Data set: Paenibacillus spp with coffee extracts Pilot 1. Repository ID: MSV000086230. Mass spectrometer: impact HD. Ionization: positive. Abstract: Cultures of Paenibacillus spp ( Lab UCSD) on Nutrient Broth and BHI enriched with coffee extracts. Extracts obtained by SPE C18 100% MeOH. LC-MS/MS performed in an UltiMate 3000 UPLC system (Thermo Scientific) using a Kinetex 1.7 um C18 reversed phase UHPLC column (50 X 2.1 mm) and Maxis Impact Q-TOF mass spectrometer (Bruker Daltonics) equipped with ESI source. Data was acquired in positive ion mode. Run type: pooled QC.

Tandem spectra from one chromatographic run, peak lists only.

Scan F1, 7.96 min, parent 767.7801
strong (>30%): 767.7745 685.4373 102.0996
medium (5-30%): 765.4113 764.9129 686.4455 670.4544 554.3586 415.9315 254.9653 240.9521 228.9602 214.9521 172.9606

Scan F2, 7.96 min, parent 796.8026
strong (>30%): 796.7958 793.5514 782.5368
medium (5-30%): 794.5479 794.3466 794.1370 793.7944 793.3304 793.3011 783.2956 782.7877 782.2852 782.0446 228.9678

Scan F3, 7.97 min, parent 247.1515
strong (>30%): 124.0610
medium (5-30%): 165.0921 148.0638 107.0336
weak (<5%): 189.0908 166.9832 149.0643 83.0280

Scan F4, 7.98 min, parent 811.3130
strong (>30%): 811.3116
medium (5-30%): 797.0523 796.8007 796.5457 768.0311 767.7828
weak (<5%): 808.3269 808.0516 797.5524 797.3088 793.5471 768.2796 767.5253 493.3273

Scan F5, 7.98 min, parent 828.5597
strong (>30%): 826.5739 826.3252 826.0743 825.8228 825.5700 812.0632 811.8137 811.5622 811.3129 811.0607
medium (5-30%): 826.8240 812.5645 812.3141 796.5554

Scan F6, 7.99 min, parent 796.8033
strong (>30%): 796.7993 793.5489 782.2890
medium (5-30%): 794.3336 794.1446 793.9296 793.2917 793.0472 782.7869 782.5369 782.0318 768.0278 767.7745 415.9357

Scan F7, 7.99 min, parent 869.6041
strong (>30%): 869.6060 826.3246 826.0725 825.8234 811.8142 811.5638 811.3090
medium (5-30%): 851.3395 826.5696 825.5725 822.8164 822.5689 812.0619 811.0651

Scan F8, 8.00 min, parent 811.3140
strong (>30%): 811.3141
medium (5-30%): 797.3038 797.0520 796.8042
weak (<5%): 809.4467 796.5496 793.5537 768.5302 768.2770 768.0294 767.7844 767.5315 435.2834 254.9694

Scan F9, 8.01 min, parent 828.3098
strong (>30%): 826.5768 826.3250 826.0738 825.8239 825.5740 811.8140 811.5638 811.3142 811.0635
medium (5-30%): 825.3232 812.3217 812.0667 796.8043 768.0277

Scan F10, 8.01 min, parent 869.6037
strong (>30%): 869.6050 825.8242 811.8137 811.5646 811.3165
medium (5-30%): 851.8480 826.5728 826.3303 826.0741 825.5692 822.5805 812.0675 811.0672 254.9687

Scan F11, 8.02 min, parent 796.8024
strong (>30%): 796.8026 793.5493
medium (5-30%): 794.5410 794.3479 793.2994 793.1581 783.0400 782.5389 782.2921 782.0294 768.0310 767.7729 767.5300 254.9710

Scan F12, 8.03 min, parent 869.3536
strong (>30%): 869.3561 826.3265 826.0704 825.8245 825.5695 812.0663 811.8149 811.5635 811.3163 811.0632
medium (5-30%): 851.3393 826.5778 822.3212 254.9704

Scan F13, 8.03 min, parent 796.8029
strong (>30%): 796.8005
medium (5-30%): 794.5510 794.3298 793.8046 793.5489 793.2967 793.1498 793.0475 792.9556 782.5433 782.2937 782.0444 767.7773 767.5198

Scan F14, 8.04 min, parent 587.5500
strong (>30%): 587.5481 519.2591
medium (5-30%): 585.4459 520.2620 104.9638
weak (<5%): 585.3464 584.4775 521.2672 254.9672 186.9779 176.9945 176.0428 172.9606 156.9670

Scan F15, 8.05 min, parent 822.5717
strong (>30%): 822.5701 811.8177 811.5645 811.3138 811.0604 686.4416 685.4391 158.1302
medium (5-30%): 819.3049 804.8130 782.7879 782.5433 782.2870 782.0419

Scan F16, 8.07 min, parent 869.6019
strong (>30%): 869.6029 826.0743 825.8230 825.5741 811.5613 811.3077
medium (5-30%): 826.8250 826.5742 826.3307 822.5725 822.3106 812.3110 811.8089 811.0599

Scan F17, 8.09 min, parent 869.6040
strong (>30%): 869.6054 826.3214 826.0699 825.8205 825.5730 811.8074 811.5638 811.3121
medium (5-30%): 837.0753 826.5680 822.5667 812.3147 812.0694 811.0565

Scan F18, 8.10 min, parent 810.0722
strong (>30%): 807.5500 797.5565 797.3080 797.0502 796.7993 796.5514 793.5489 768.2833 768.0297 767.7758 767.5255 493.6586 474.3114 473.9777

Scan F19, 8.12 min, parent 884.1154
strong (>30%): 884.1109 870.1052 869.8552 869.6042 869.3508 826.0675 811.5621
medium (5-30%): 881.1033 848.0972 840.5812 840.3307 825.5662 811.8113 811.3137

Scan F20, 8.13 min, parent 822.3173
strong (>30%): 822.3160 811.5632 811.3138 811.0617 686.4395 685.4366 158.1332
medium (5-30%): 818.5553 812.0781 782.5353 782.2875 782.0429 254.9678 172.9587

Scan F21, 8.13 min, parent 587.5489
strong (>30%): 587.5479 519.2570
medium (5-30%): 585.4471 521.2626 520.2601 172.9601 104.9639
weak (<5%): 318.9081 254.9686 186.9773 176.0461 158.9410 120.9595 64.9432

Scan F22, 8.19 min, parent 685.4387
strong (>30%): 685.4382
weak (<5%): 683.4236

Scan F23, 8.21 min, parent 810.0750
strong (>30%): 808.3105 808.0669 807.8167 797.3085 797.0570 796.8011 796.5525 793.5496 768.2797 768.0327 767.7837 767.5277 496.3246 493.3277

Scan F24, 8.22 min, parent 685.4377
strong (>30%): 685.4374

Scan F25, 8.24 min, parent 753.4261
strong (>30%): 686.4403 685.4386
medium (5-30%): 687.4445 88.0819
weak (<5%): 703.4417 688.4513 519.2596 240.9491 186.9766 172.9580

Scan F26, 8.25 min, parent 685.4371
strong (>30%): 685.4366

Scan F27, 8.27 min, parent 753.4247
strong (>30%): 686.4401 685.4373
medium (5-30%): 687.4429 88.0814
weak (<5%): 704.4492 703.4413 688.4510 519.2552 254.9673

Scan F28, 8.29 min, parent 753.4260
strong (>30%): 686.4400 685.4362
medium (5-30%): 687.4430 88.0816
weak (<5%): 704.4545 703.4429 688.4492 519.2664

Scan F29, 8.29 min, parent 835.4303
strong (>30%): 686.4405 685.4366
medium (5-30%): 687.4438
weak (<5%): 833.3162 822.3232 812.0716 811.8162 811.5598 811.3094 811.0629 797.3003 796.5489 688.4473 173.0571

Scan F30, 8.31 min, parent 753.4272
strong (>30%): 686.4413 685.4371
medium (5-30%): 687.4439 88.0815
weak (<5%): 703.4479 688.4504 519.2568 89.0841

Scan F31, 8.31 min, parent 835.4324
strong (>30%): 686.4406 685.4379
medium (5-30%): 687.4447
weak (<5%): 833.5731 833.3297 811.8137 811.5621 811.3102 811.0589 797.0563 796.5415 688.4440 175.0134 173.0579

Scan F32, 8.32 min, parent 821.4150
strong (>30%): 686.4426 685.4380
medium (5-30%): 687.4479 158.1314
weak (<5%): 818.8155 818.1503 811.3186 811.0547 782.5431 782.2872 782.0415 688.4465 473.9765 159.1358

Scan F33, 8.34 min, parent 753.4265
strong (>30%): 686.4414 685.4371
medium (5-30%): 687.4431 88.0812
weak (<5%): 703.4473 688.4469

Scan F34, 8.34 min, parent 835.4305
strong (>30%): 686.4410 685.4373
medium (5-30%): 687.4423
weak (<5%): 812.0594 811.8105 811.5655 811.3037 811.0642 797.0552 796.8022 703.4501 688.4474 176.0455 173.0573

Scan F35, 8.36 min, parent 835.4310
strong (>30%): 686.4396 685.4380
medium (5-30%): 687.4435
weak (<5%): 822.8240 822.5664 812.0695 811.8115 811.5576 811.3082 811.0632 703.4500 688.4462 175.0128 173.0583

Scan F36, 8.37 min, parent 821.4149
strong (>30%): 686.4414 685.4373
medium (5-30%): 687.4436 158.1319
weak (<5%): 819.0658 818.5654 811.0634 782.5376 703.4500 688.4450

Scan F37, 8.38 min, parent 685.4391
strong (>30%): 685.4392

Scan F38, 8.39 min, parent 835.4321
strong (>30%): 686.4418 685.4389
medium (5-30%): 687.4439
weak (<5%): 811.8168 811.5634 811.3182 703.4457 688.4456 176.0460 173.0580 172.9584

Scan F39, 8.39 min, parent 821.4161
strong (>30%): 686.4431 685.4387
medium (5-30%): 687.4456 158.1321
weak (<5%): 811.0577 726.4538 703.4441 688.4448

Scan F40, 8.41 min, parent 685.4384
strong (>30%): 685.4384

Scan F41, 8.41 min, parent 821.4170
strong (>30%): 686.4408 685.4377
medium (5-30%): 687.4453 158.1318
weak (<5%): 811.0591 703.4476 688.4501

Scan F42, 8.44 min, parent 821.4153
strong (>30%): 686.4404 685.4379
medium (5-30%): 687.4432 158.1314
weak (<5%): 819.0602 818.8079 818.5578 811.5554 811.3151 811.0616 782.5309 782.2887 703.4459 688.4471

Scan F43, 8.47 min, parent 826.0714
strong (>30%): 826.0708 822.5693 822.3170 812.0624 811.8109 811.5612 811.3106 811.0601 686.4407
medium (5-30%): 823.0704 822.8204 812.3195 782.2887 687.4465

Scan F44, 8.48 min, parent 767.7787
strong (>30%): 767.7786 686.4382 685.4365 102.0989
medium (5-30%): 687.4389 103.1013
weak (<5%): 750.3049 688.4470 496.3340 438.2846 198.9533 172.9584 104.9642 101.0425

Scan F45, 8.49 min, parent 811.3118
strong (>30%): 811.3108
medium (5-30%): 797.0488
weak (<5%): 807.8210 796.8012 796.5513 768.2776 768.0334 767.7784 699.4732 554.3702 551.3648 525.3523 493.3249 415.9276

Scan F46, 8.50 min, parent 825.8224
strong (>30%): 825.8224 822.8165 822.5698 822.3169 812.0644 811.8126 811.5616 811.3100 811.0618 686.4421
medium (5-30%): 823.0708 822.0669 812.3143 687.4435

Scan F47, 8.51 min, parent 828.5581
strong (>30%): 826.5722 826.3230 826.0723 825.8207 825.5684 811.8135 811.5632 811.3122 811.0585
medium (5-30%): 826.8236 812.3143 812.0663 685.4368
weak (<5%): 782.7911

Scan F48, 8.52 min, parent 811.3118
strong (>30%): 811.3124
medium (5-30%): 797.0526 796.7998 796.5507
weak (<5%): 808.0583 807.8103 797.3019 768.0316 767.7811 767.5275 699.4761 670.4574 583.3906 493.3245

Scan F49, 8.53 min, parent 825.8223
strong (>30%): 825.8213 822.5701 822.3190 811.8115 811.5630 811.3113 811.0609 686.4427
medium (5-30%): 823.0732 822.8181 822.0743 812.3152 812.0646 687.4484

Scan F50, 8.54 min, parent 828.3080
strong (>30%): 826.5733 826.3242 826.0732 825.8229 825.5687 812.0641 811.8128 811.5612 811.3105 811.0607
medium (5-30%): 825.3200 812.5630 812.3149 782.2884

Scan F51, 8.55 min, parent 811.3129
strong (>30%): 811.3129
weak (<5%): 808.3058 807.8077 797.3112 797.0519 796.8069 796.5513 768.2845 768.0369 767.7850 767.5300 554.3629 493.3257 435.2836

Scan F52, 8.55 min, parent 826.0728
strong (>30%): 826.0747 822.8199 822.5691 822.3184 811.8138 811.5654 811.3139 811.0596
medium (5-30%): 823.3250 823.0659 812.3137 812.0634 687.4379 686.4428

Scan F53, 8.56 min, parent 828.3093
strong (>30%): 826.5759 826.3253 826.0735 825.8231 825.5718 812.0668 811.8146 811.5641 811.3111 811.0603
medium (5-30%): 825.3146 812.3137
weak (<5%): 797.0498 782.5446

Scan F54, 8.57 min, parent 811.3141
strong (>30%): 811.3130
weak (<5%): 808.0623 807.5533 797.3015 797.0515 796.8073 796.5486 768.2777 768.0306 767.7812 554.3699 496.3282 438.2818 409.2613

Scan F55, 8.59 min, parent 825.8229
strong (>30%): 825.8226 822.5720 822.3191 811.8145 811.5638 811.3113 811.0636
medium (5-30%): 823.3287 823.0739 822.8188 822.0681 812.3149 812.0660 686.4435

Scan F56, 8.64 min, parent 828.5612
strong (>30%): 826.5741 826.3254 826.0749 825.8220 825.5706 811.8158 811.5635 811.3134 811.0603
medium (5-30%): 826.8306 812.3099 812.0680 782.2940
weak (<5%): 782.7935

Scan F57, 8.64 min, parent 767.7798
strong (>30%): 767.7787 686.4428 685.4380
medium (5-30%): 765.4224 687.4437 612.4086 525.8584 496.8306 409.2648 254.9685 240.9479 186.9754 132.9606 102.0998

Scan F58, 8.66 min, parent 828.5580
strong (>30%): 826.5731 826.3220 826.0728 825.8218 825.5711 811.8112 811.5630 811.3127 811.0621
medium (5-30%): 826.8251 812.5618 812.3178 812.0636 782.5408

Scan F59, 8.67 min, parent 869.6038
strong (>30%): 869.6064 826.5765 826.3206 826.0697 825.8159 825.5678 811.8102 811.5600 811.3107
medium (5-30%): 851.5924 836.8210 826.8292 822.5711 811.0591

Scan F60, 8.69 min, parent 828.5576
strong (>30%): 826.5734 826.3227 826.0712 825.8190 825.5685 811.8119 811.5603 811.3120 811.0591
medium (5-30%): 826.8218 812.3140 812.0610
weak (<5%): 825.3146 812.5560
